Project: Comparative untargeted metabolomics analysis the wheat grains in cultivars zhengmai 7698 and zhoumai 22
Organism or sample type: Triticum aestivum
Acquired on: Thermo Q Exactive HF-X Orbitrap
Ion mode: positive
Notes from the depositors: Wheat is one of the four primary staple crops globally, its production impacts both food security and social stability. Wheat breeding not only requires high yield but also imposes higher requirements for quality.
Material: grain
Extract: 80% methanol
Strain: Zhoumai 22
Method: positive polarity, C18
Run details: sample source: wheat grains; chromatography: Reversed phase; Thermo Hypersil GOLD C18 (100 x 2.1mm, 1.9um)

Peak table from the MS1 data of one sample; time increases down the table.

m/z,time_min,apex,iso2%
121.029,5.57,3.8e6,-
299.147,5.57,3.7e6,-
172.133,5.57,3.7e6,-
195.066,5.58,1.6e7,-
237.110,5.58,1.4e7,-
445.291,5.58,8.6e6,-
467.273,5.58,8.2e6,-
411.090,5.58,7.8e6,-
248.113,5.58,6.7e6,-
256.079,5.58,5.9e6,-
411.105,5.58,5.5e6,-
430.171,5.58,5.0e6,-
427.158,5.58,4.8e6,-
397.147,5.58,4.1e6,-
279.120,5.58,4.0e6,-
304.079,5.58,3.8e6,-
417.333,5.58,1.5e7,-
356.116,5.58,1.2e7,-
209.081,5.59,1.8e7,-
175.039,5.59,1.3e7,-
167.071,5.59,1.1e7,-
573.339,5.59,8.5e6,-
429.248,5.59,7.3e6,-
370.122,5.59,7.1e6,-
737.230,5.59,6.5e6,-
595.321,5.59,5.9e6,-
119.049,5.59,5.5e6,-
259.094,5.59,5.0e6,-
575.304,5.59,5.0e6,-
795.247,5.59,4.9e6,-
217.084,5.59,4.7e6,-
317.066,5.59,3.7e6,-
811.279,5.60,1.7e7,-
983.280,5.60,1.6e7,24
557.344,5.60,1.5e7,-
659.339,5.60,1.2e7,-
189.128,5.60,1.1e7,-
615.169,5.60,1.1e7,-
195.102,5.60,1.0e7,-
427.137,5.60,8.2e6,-
